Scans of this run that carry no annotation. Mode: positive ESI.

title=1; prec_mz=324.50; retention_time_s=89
# m/z|RA
80.947|0.490
82.944|0.192
90.976|0.095
96.921|0.065
104.991|0.050
134.019|0.124
138.906|0.104
140.903|0.075
150.014|0.059
158.964|0.078
162.951|0.042
164.029|0.057
172.980|0.060
191.041|0.297
196.866|0.068
198.863|0.064
203.053|1.000
204.055|0.138
206.894|0.107
208.890|0.069
214.006|0.053
216.922|0.229
218.920|0.091
219.082|0.047
221.016|0.062
256.822|0.051
280.093|0.112
301.142|0.069

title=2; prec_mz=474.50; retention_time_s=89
# m/z|RA
80.946|0.378
82.943|0.195
134.017|0.163
138.905|0.141
158.962|0.145
164.027|0.148
191.039|0.581
196.864|0.476
198.861|0.425
200.858|0.168
203.052|0.288
206.893|0.353
208.891|0.236
216.922|1.000
218.919|0.380
219.082|0.166
226.950|0.326
232.897|0.164
254.822|0.432
256.819|0.612
258.817|0.319
264.852|0.141
266.846|0.146
280.090|0.221
312.778|0.209
314.778|0.352
316.775|0.236
372.736|0.146

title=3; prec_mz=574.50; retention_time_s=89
# m/z|RA
80.947|0.214
134.017|0.198
191.039|0.715
196.864|0.420
198.861|0.514
203.053|0.247
206.893|0.468
208.890|0.328
216.922|0.902
218.919|0.312
219.081|0.198
226.950|0.232
254.824|0.650
256.820|1.000
258.817|0.490
264.852|0.258
266.848|0.267
271.963|0.267
280.092|0.366
372.739|0.381
374.733|0.354
380.770|0.204
382.766|0.307
384.765|0.211
390.798|0.215
392.798|0.300
394.791|0.212
400.825|0.205

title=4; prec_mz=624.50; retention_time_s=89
# m/z|RA
191.040|0.781
196.864|0.392
198.861|0.421
203.051|0.675
206.892|0.352
208.890|0.263
216.922|0.792
218.919|0.274
219.082|0.222
226.950|0.317
254.824|0.719
256.819|1.000
258.817|0.508
264.851|0.275
266.848|0.292
280.090|0.456
314.778|0.309
372.734|0.320
374.733|0.280
380.766|0.237
382.766|0.257
392.792|0.253
428.695|0.240
430.694|0.537
432.694|0.480
434.691|0.323
440.723|0.257
615.134|0.257

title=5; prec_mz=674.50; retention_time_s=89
# m/z|RA
191.041|0.713
203.053|1.000
206.895|0.264
216.923|0.886
218.922|0.240
219.085|0.229
226.954|0.380
254.826|0.469
256.823|0.672
258.820|0.345
264.855|0.214
266.851|0.232
280.094|0.372
314.780|0.216
372.740|0.379
374.736|0.264
382.766|0.254
390.797|0.203
392.797|0.261
400.831|0.202
402.829|0.225
430.699|0.300
432.695|0.224
440.725|0.198
488.656|0.404
490.656|0.532
492.652|0.333
498.686|0.217

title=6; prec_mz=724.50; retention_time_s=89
# m/z|RA
191.041|0.586
203.053|1.000
216.924|0.633
219.025|0.203
219.083|0.208
226.953|0.300
254.825|0.216
256.821|0.289
280.094|0.341
372.740|0.224
374.736|0.182
383.117|0.311
390.798|0.206
392.796|0.265
400.824|0.206
402.823|0.183
430.697|0.278
432.691|0.248
528.767|0.186
546.615|0.276
548.613|0.316
550.604|0.253
598.749|0.190
600.731|0.242
702.645|0.199
704.650|0.193
712.677|0.192
714.667|0.237

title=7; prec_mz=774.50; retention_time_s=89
# m/z|RA
191.039|0.379
203.051|1.000
216.922|0.409
254.821|0.259
256.820|0.266
280.091|0.225
372.738|0.304
383.116|0.299
430.695|0.413
432.691|0.391
488.653|0.411
490.651|0.432
546.614|0.354
548.608|0.485
550.607|0.330
604.571|0.373
606.568|0.597
608.567|0.443
610.565|0.308
662.528|0.355
664.526|0.485
666.525|0.486
668.520|0.311
720.473|0.239
722.488|0.414
724.482|0.375
726.476|0.282
772.627|0.267

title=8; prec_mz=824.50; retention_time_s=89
# m/z|RA
191.039|0.241
203.052|1.000
204.055|0.139
216.921|0.230
219.026|0.190
280.092|0.155
383.115|0.462
488.652|0.160
490.650|0.150
546.611|0.148
550.602|0.152
634.656|0.184
662.532|0.149
664.527|0.292
666.527|0.270
668.511|0.169
780.444|0.289
782.445|0.305
784.436|0.286
786.435|0.152
802.425|0.138
802.501|0.185
804.471|0.185
806.465|0.158
810.531|0.173
812.521|0.150
814.498|0.153
820.562|0.168

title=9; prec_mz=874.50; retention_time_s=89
# m/z|RA
191.041|0.240
203.053|1.000
216.922|0.204
219.027|0.147
226.951|0.151
280.091|0.155
383.116|0.439
676.548|0.160
684.582|0.157
686.576|0.200
688.564|0.132
694.614|0.133
778.450|0.144
780.449|0.313
782.448|0.397
784.432|0.304
788.458|0.135
790.470|0.132
794.461|0.147
796.428|0.271
798.415|0.183
800.431|0.153
800.498|0.184
802.502|0.219
804.485|0.213
810.536|0.163
852.606|0.162
855.540|0.205

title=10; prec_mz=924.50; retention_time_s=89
# m/z|RA
191.042|0.299
203.053|1.000
280.092|0.246
383.118|0.498
546.611|0.234
724.484|0.287
780.449|0.328
782.444|0.513
784.449|0.474
786.439|0.473
788.455|0.315
790.466|0.401
792.465|0.408
794.458|0.367
796.425|0.506
798.425|0.497
800.413|0.254
800.489|0.273
802.488|0.423
806.464|0.260
808.502|0.292
812.534|0.282
902.558|0.292
906.561|0.400
908.589|0.311
912.587|0.302
916.604|0.262
920.611|0.237

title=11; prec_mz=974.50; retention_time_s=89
# m/z|RA
191.041|0.346
203.053|0.653
280.091|0.279
383.118|0.376
664.525|0.253
778.449|0.501
780.450|0.894
782.447|1.000
784.447|0.887
786.434|0.456
788.448|0.432
790.472|0.378
792.467|0.397
794.460|0.447
796.427|0.587
798.419|0.536
800.420|0.417
802.416|0.262
804.441|0.255
855.549|0.253
859.545|0.268
892.540|0.292
954.335|0.344
956.317|0.375
956.552|0.279
958.314|0.399
960.330|0.314
970.330|0.261

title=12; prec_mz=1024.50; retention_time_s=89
# m/z|RA
191.040|0.317
203.053|0.718
280.091|0.209
383.116|0.373
778.452|0.460
780.446|0.894
782.441|1.000
784.442|0.835
786.435|0.412
788.442|0.358
790.465|0.275
792.465|0.270
794.451|0.339
796.427|0.476
798.415|0.644
800.417|0.440
890.542|0.417
892.537|0.198
894.541|0.232
1006.462|0.337
1008.442|0.410
1012.501|0.295
1014.278|0.283
1014.492|0.297
1016.268|0.284
1016.483|0.350
1018.275|0.254
1020.443|0.223

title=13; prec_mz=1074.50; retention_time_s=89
# m/z|RA
191.039|0.316
203.051|1.000
219.025|0.333
280.090|0.265
383.114|0.652
778.439|0.358
780.437|0.626
782.442|0.735
784.437|0.602
786.433|0.307
790.456|0.276
792.450|0.303
794.442|0.339
796.407|0.274
798.419|0.402
800.434|0.349
890.531|0.343
892.528|0.340
1054.397|0.370
1056.378|0.376
1058.376|0.363
1060.414|0.280
1062.390|0.308
1064.421|0.562
1066.402|0.325
1068.400|0.524
1070.414|0.303
1072.437|0.415

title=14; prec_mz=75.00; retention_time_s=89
# m/z|RA
58.064|0.251
59.059|1.000
60.061|0.176
61.039|0.388
70.064|0.086

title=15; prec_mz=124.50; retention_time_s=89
# m/z|RA
56.049|0.094
58.065|0.927
59.072|0.521
60.080|0.175
61.040|0.078
70.065|0.407
71.062|0.088
80.948|0.178
82.945|0.048
84.044|0.219
84.080|0.042
96.079|0.041
104.107|0.222
114.066|0.063
116.072|0.062
117.066|0.076
118.085|1.000
119.089|0.185

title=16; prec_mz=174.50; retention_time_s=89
# m/z|RA
57.033|0.059
58.064|0.111
59.064|0.176
60.080|0.196
70.065|0.294
80.948|0.209
82.945|0.064
84.080|0.152
85.029|0.217
90.977|0.067
102.091|0.128
103.039|0.200
110.071|0.072
116.071|0.080
118.086|1.000
119.089|0.078
130.088|0.122
143.118|0.116
145.050|0.065
160.096|0.107
162.112|0.639
163.060|0.041
163.116|0.128

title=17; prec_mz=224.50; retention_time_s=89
# m/z|RA
61.038|0.046
80.946|0.441
82.944|0.160
90.975|0.182
96.921|0.048
104.991|0.113
144.101|0.107
158.964|0.043
160.096|0.110
191.042|0.158
203.052|1.000
204.057|0.319
205.058|0.061
205.159|0.046
214.008|0.042

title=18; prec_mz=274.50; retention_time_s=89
# m/z|RA
80.946|0.821
82.944|0.247
90.975|0.107
96.921|0.068
104.991|0.264
116.991|0.051
134.018|0.045
135.002|0.125
138.903|0.061
140.902|0.045
149.023|0.207
150.015|0.063
158.962|0.042
160.034|0.107
161.029|0.049
165.012|0.195
191.038|0.088
198.863|0.043
203.051|1.000
204.056|0.194
205.056|0.054
206.894|0.062
208.891|0.041
214.005|0.083
216.921|0.100
221.017|0.122
225.034|0.218
258.109|0.067

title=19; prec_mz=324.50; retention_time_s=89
# m/z|RA
80.946|0.397
82.944|0.176
90.976|0.109
96.921|0.056
104.991|0.052
134.017|0.111
138.905|0.122
140.902|0.089
150.012|0.073
158.963|0.101
160.032|0.097
162.949|0.050
164.029|0.070
169.057|0.053
172.979|0.084
191.039|0.292
196.863|0.082
198.861|0.059
203.051|1.000
204.056|0.167
206.893|0.095
208.890|0.064
216.922|0.208
218.919|0.083
221.020|0.065
256.820|0.058
280.091|0.103
301.136|0.064

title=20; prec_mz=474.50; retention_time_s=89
# m/z|RA
80.948|0.410
82.945|0.159
134.019|0.151
160.035|0.227
164.030|0.140
191.041|0.710
196.865|0.421
198.863|0.484
200.860|0.155
203.053|0.442
206.895|0.346
208.892|0.224
216.923|1.000
218.921|0.371
219.082|0.187
226.952|0.352
232.898|0.156
254.824|0.398
256.821|0.628
258.819|0.292
264.853|0.140
280.093|0.237
312.783|0.335
314.780|0.477
316.776|0.309
372.736|0.183
374.737|0.151
467.104|0.162

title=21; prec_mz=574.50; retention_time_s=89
# m/z|RA
80.946|0.197
160.033|0.246
191.040|0.735
196.864|0.420
198.861|0.539
200.859|0.194
203.052|0.447
206.893|0.442
208.890|0.293
216.922|0.842
218.919|0.280
219.081|0.237
226.951|0.229
254.822|0.705
256.819|1.000
258.816|0.547
264.851|0.261
266.848|0.239
271.965|0.295
280.090|0.413
370.740|0.200
372.737|0.416
374.733|0.345
376.731|0.210
380.768|0.211
382.766|0.255
390.800|0.229
392.794|0.283

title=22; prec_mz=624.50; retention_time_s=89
# m/z|RA
191.040|0.733
196.865|0.326
198.861|0.339
203.053|0.664
206.892|0.388
216.921|0.687
218.920|0.231
219.082|0.205
226.952|0.247
254.824|0.582
256.819|1.000
258.818|0.486
264.850|0.234
266.849|0.228
280.092|0.409
314.779|0.252
316.775|0.209
372.736|0.270
374.732|0.300
382.766|0.283
392.792|0.265
428.698|0.268
430.694|0.521
432.692|0.512
434.686|0.273
440.725|0.253
450.754|0.203
490.651|0.256

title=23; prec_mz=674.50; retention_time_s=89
# m/z|RA
191.040|0.354
196.864|0.134
203.052|1.000
216.922|0.365
218.919|0.131
219.026|0.125
226.949|0.151
254.823|0.313
256.820|0.429
258.817|0.222
264.852|0.117
280.089|0.197
314.780|0.167
370.737|0.130
372.738|0.172
374.732|0.186
382.763|0.138
383.114|0.273
392.794|0.130
430.696|0.189
432.693|0.140
486.657|0.122
488.651|0.286
490.650|0.289
494.834|0.121
500.678|0.125
508.713|0.140
654.714|0.121

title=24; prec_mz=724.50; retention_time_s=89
# m/z|RA
191.040|0.402
203.053|1.000
216.923|0.387
219.027|0.227
226.949|0.205
254.822|0.180
256.820|0.252
258.816|0.131
280.093|0.273
372.740|0.162
383.116|0.319
392.792|0.149
430.695|0.239
432.692|0.248
490.651|0.144
540.789|0.129
546.618|0.228
548.609|0.312
550.602|0.187
586.728|0.167
598.746|0.132
702.654|0.161
704.643|0.177
712.664|0.179
714.669|0.198
716.674|0.179
720.673|0.146
722.690|0.171

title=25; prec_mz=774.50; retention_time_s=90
# m/z|RA
191.039|0.282
203.051|1.000
216.922|0.229
219.027|0.177
254.822|0.196
256.821|0.218
280.091|0.171
374.732|0.166
383.116|0.403
428.697|0.170
430.696|0.363
432.691|0.297
488.654|0.254
546.610|0.203
548.609|0.354
550.605|0.252
604.571|0.318
606.569|0.432
608.567|0.366
610.561|0.205
662.530|0.271
664.522|0.379
666.523|0.373
668.513|0.252
722.477|0.280
724.479|0.353
726.477|0.241
760.599|0.173

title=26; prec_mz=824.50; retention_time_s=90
# m/z|RA
191.040|0.207
203.053|1.000
204.056|0.133
216.924|0.172
219.027|0.153
280.093|0.190
383.117|0.435
430.697|0.154
432.694|0.140
488.653|0.134
546.612|0.148
548.608|0.193
606.564|0.167
662.533|0.191
664.525|0.269
666.525|0.254
668.526|0.154
780.444|0.297
782.442|0.327
784.439|0.283
786.430|0.122
802.415|0.140
802.491|0.151
804.468|0.212
808.530|0.125
810.529|0.154
812.529|0.144
820.560|0.166

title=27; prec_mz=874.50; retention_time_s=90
# m/z|RA
191.042|0.364
203.053|1.000
216.923|0.217
219.026|0.195
280.093|0.213
383.117|0.531
674.558|0.251
680.500|0.266
682.501|0.236
684.582|0.259
778.444|0.347
780.452|0.540
782.442|0.582
784.438|0.355
790.470|0.224
794.447|0.262
796.425|0.279
798.413|0.314
800.493|0.218
802.487|0.215
806.477|0.248
808.512|0.229
810.522|0.212
854.608|0.221
857.531|0.297
859.545|0.266
861.560|0.244
863.536|0.222

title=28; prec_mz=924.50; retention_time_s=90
# m/z|RA
191.041|0.450
203.053|1.000
216.923|0.262
219.026|0.248
280.092|0.347
383.116|0.558
724.481|0.353
726.480|0.247
780.432|0.428
782.447|0.598
784.441|0.644
786.437|0.623
788.448|0.451
790.461|0.314
792.459|0.385
794.441|0.471
796.421|0.696
798.424|0.692
800.412|0.521
802.427|0.282
802.502|0.406
804.488|0.258
810.533|0.359
812.533|0.287
902.573|0.310
906.570|0.549
908.569|0.358
920.603|0.253

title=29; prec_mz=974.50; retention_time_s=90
# m/z|RA
191.039|0.295
203.053|0.597
280.089|0.236
383.115|0.382
664.524|0.248
778.448|0.532
780.445|0.932
782.439|1.000
784.436|0.737
786.437|0.545
788.442|0.339
790.460|0.388
792.464|0.288
794.438|0.358
796.417|0.358
798.419|0.427
800.415|0.381
802.398|0.222
802.474|0.233
857.552|0.231
863.534|0.250
954.323|0.262
954.524|0.237
956.320|0.492
958.310|0.496
960.316|0.269
964.572|0.213
966.564|0.245

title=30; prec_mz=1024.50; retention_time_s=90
# m/z|RA
191.040|0.262
203.052|0.690
383.115|0.357
778.444|0.489
780.440|0.713
782.444|1.000
784.439|0.825
786.432|0.482
788.438|0.343
790.462|0.243
792.465|0.274
794.419|0.229
796.423|0.458
798.423|0.528
800.416|0.363
802.405|0.217
888.552|0.236
890.532|0.262
892.543|0.283
894.536|0.232
1006.457|0.218
1010.478|0.203
1012.269|0.203
1014.267|0.256
1014.495|0.202
1016.486|0.239
1018.282|0.209
1022.511|0.225

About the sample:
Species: Homo sapiens
Instrument: TripleTOF 5600+
This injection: material: serum; clinical group: NASH without carcinoma; method: SWATH positive mode
Study: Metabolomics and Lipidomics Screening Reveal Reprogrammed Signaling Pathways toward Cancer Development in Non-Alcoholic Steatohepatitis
